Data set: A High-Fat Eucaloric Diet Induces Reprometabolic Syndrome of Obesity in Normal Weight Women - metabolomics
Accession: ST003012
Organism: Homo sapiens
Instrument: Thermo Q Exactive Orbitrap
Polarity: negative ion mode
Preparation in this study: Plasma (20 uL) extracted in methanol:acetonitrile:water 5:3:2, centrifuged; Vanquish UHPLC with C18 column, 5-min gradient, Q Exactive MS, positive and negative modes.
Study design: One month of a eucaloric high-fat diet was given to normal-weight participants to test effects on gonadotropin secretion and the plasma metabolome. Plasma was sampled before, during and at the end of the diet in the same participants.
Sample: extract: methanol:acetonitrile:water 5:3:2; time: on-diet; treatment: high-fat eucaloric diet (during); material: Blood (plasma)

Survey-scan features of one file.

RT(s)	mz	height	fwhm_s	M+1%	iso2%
105	347.003	4.5e4	9	-	-
105	176.046	4.3e4	6	-	-
105	253.145	4.2e4	5	-	-
105	96.019	4.1e4	13	-	-
105	66.008	3.9e4	5	-	-
105	112.003	3.9e4	7	-	-
105	94.040	3.8e4	4	-	-
105	237.080	3.8e4	3	-	-
105	155.107	3.8e4	1	-	-
105	243.124	3.8e4	3	-	-
105	154.883	3.7e4	9	-	-
105	194.057	3.6e4	5	-	-
105	94.003	3.5e4	5	-	-
105	177.041	3.4e4	3	-	-
105	139.014	3.3e4	6	-	-
105	167.056	3.3e4	4	-	-
105	85.039	3.1e4	6	-	-
105	142.061	2.9e4	3	-	-
105	84.021	2.9e4	7	-	-
105	121.003	2.8e4	3	-	-
105	147.030	2.8e4	4	-	-
105	160.938	2.8e4	6	-	-
105	112.998	2.7e4	8	-	-
105	206.944	2.7e4	6	-	-
105	192.077	2.7e4	4	-	-
105	162.030	2.7e4	4	-	-
105	197.903	2.7e4	3	-	-
105	98.043	2.7e4	4	-	-
105	207.942	2.5e4	6	-	-
105	83.026	2.3e4	5	-	-
105	528.264	3.5e5	1	-	-
105	279.614	3.1e5	1	-	-
105	179.057	2.9e5	2	-	-
105	171.047	2.9e5	4	16	18
105	243.160	2.2e5	3	-	-
105	241.145	1.8e5	6	-	-
105	228.160	1.8e5	2	-	-
105	174.954	1.0e5	13	-	-
105	116.933	8.4e4	4	-	-
105	235.064	8.0e4	3	-	-
105	183.102	6.1e4	5	-	-
105	113.071	4.4e4	5	-	-
105	168.077	3.8e4	7	-	-
105	149.936	3.8e4	6	-	-
105	299.187	2.9e4	3	-	-
105	149.054	2.5e4	3	-	-
105	155.946	2.4e4	4	-	-
106	383.154	2.5e5	1	-	-
106	141.127	7.7e4	2	-	-
106	156.102	3.5e4	1	-	-
106	269.140	3.4e4	3	-	-
106	209.118	3.4e4	2	-	-
106	163.952	2.3e4	6	-	-
106	280.622	3.2e5	1	33	-
106	261.153	1.2e5	1	-	-
106	272.884	9.5e4	6	-	-
106	163.076	9.4e4	2	-	-
106	201.113	5.0e4	3	-	-
106	183.138	4.2e4	2	-	-
106	126.055	3.5e4	8	-	-
106	137.891	3.4e4	3	-	-
106	190.062	3.1e4	3	-	-
106	283.155	3.1e4	3	-	-
106	413.201	1.9e5	2	-	-
106	154.946	1.7e5	12	-	-
106	173.957	1.3e5	11	-	-
106	514.285	7.9e4	2	-	-
106	512.269	5.4e4	2	-	-
106	446.292	4.6e4	2	-	-
106	152.938	4.3e4	10	-	-
106	164.964	3.7e4	10	-	-
106	169.123	3.3e4	1	-	-
106	156.077	2.3e4	5	-	-
107	298.943	2.8e5	1	-	-
107	115.919	2.4e5	10	-	-
107	186.055	2.1e5	2	-	-
107	263.129	1.4e5	2	-	-
107	275.169	1.1e5	2	-	-
107	194.939	8.7e4	9	-	-
107	299.062	8.1e4	3	-	-
107	237.062	7.3e4	3	-	-
107	253.057	6.2e4	4	-	-
107	240.160	6.1e4	2	-	-
107	319.195	5.3e4	2	-	-
107	235.046	5.3e4	3	-	-
107	511.291	4.7e4	1	-	-
107	197.118	4.1e4	4	-	-
107	194.876	3.9e4	8	-	-
107	79.029	3.9e4	9	-	-
107	124.039	3.6e4	8	-	-
107	89.013	3.5e4	4	-	-
107	199.133	2.8e5	4	14	-
107	141.091	2.1e5	4	-	-
107	156.920	1.7e5	7	-	-
107	244.908	1.4e5	1	-	-
107	155.143	1.4e5	2	-	-
107	246.905	1.3e5	1	-	-
107	167.019	8.7e4	3	-	-
107	211.134	7.6e4	3	-	-
107	435.146	7.0e4	1	-	-
107	283.192	6.9e4	3	-	-
107	163.967	6.7e4	10	-	-
107	96.968	6.5e4	12	-	-
107	156.954	5.9e4	7	-	-
107	465.250	5.5e4	3	-	-
107	248.902	5.4e4	1	-	-
107	214.859	3.5e4	4	-	-
107	74.960	2.5e4	6	-	-
108	144.922	3.1e5	8	-	-
108	95.979	1.8e5	9	-	-
108	138.909	1.7e5	7	-	-
108	240.945	1.6e5	10	-	-
108	176.983	1.3e5	11	-	-
108	297.141	7.3e4	2	-	-
108	333.211	6.3e4	1	-	-
108	125.071	5.9e4	5	-	-
108	178.962	4.4e4	5	-	-
108	189.058	4.0e4	7	-	-
108	200.910	3.7e4	3	-	-
108	171.077	3.4e4	3	-	-
108	117.931	3.3e4	6	-	-
108	123.979	3.2e4	3	-	-
108	150.961	3.1e4	6	-	-
108	200.104	3.1e4	1	-	-
108	98.938	2.9e4	5	-	-
108	213.025	1.4e5	3	-	-
108	215.165	1.4e5	2	-	-
108	595.290	1.3e5	2	-	-
108	184.949	1.1e5	9	-	-
108	100.984	1.1e5	10	-	-
108	159.084	1.1e5	3	-	-
108	235.101	1.1e5	4	-	-
108	227.041	1.0e5	2	-	-
108	289.184	9.1e4	2	-	-
108	362.970	9.0e4	1	-	-
108	217.853	7.0e4	11	-	-
108	141.985	6.8e4	23	-	-
108	116.920	4.8e4	6	-	-
108	197.154	4.6e4	3	-	-
108	156.000	4.5e4	6	-	-
108	465.226	4.0e4	2	-	-
108	117.018	3.5e4	9	-	-
108	92.973	3.5e4	7	-	-
108	294.620	3.1e5	2	28	-
108	399.221	3.1e5	2	23	-
108	498.290	2.6e5	2	-	-
108	76.968	2.4e5	7	-	-
108	213.149	2.2e5	3	-	-
108	206.897	1.6e5	6	-	-
108	221.085	1.6e5	4	-	-
108	218.950	1.2e5	10	-	-
108	282.208	1.2e5	2	-	-
108	169.159	1.1e5	3	-	-
108	96.976	1.1e5	9	-	-
108	269.132	1.1e5	1	-	-
108	348.001	8.2e4	12	-	-
108	178.902	7.9e4	6	-	-
108	347.226	7.9e4	2	-	-
108	190.954	7.9e4	9	-	-
108	183.175	6.6e4	3	-	-
108	219.088	6.1e4	3	-	-
108	495.296	5.2e4	2	-	-
108	230.955	5.0e4	10	-	-
108	255.073	4.5e4	2	-	-
108	211.170	4.2e4	2	-	-
108	243.067	4.1e4	3	-	-
108	191.093	4.0e4	5	-	-
108	254.961	3.9e4	8	-	-
108	269.176	3.5e4	4	-	-
108	325.202	3.5e4	2	-	-
108	144.044	3.3e4	2	-	-
109	145.051	3.2e5	9	-	-
109	157.068	3.2e5	5	20	-
109	216.853	2.6e5	10	-	-
109	116.923	1.6e5	7	-	-
109	395.190	1.1e5	1	-	-
109	229.181	1.0e5	3	-	-
109	187.062	8.7e4	13	-	-
109	202.073	7.2e4	7	-	-
109	200.094	6.5e4	2	-	-
109	116.921	6.1e4	5	-	-
109	176.082	5.9e4	5	-	-
109	216.089	5.9e4	4	-	-
109	180.077	5.5e4	5	-	-
109	205.073	5.4e4	8	-	-
109	133.059	4.6e4	4	-	-
109	153.066	4.5e4	6	-	-
109	327.094	4.4e4	2	-	-
109	201.078	4.3e4	6	-	-
109	174.066	4.2e4	7	-	-
109	184.062	4.0e4	5	-	-
109	142.040	3.9e4	6	-	-
109	159.047	3.7e4	3	-	-
109	327.164	3.1e4	1	-	-
109	115.029	3.1e4	3	-	-
109	137.071	3.0e4	3	-	-
109	447.135	1.7e5	2	22	-
109	161.063	1.2e5	4	-	-
109	303.200	7.4e4	2	-	-
109	197.191	6.2e4	2	-	-
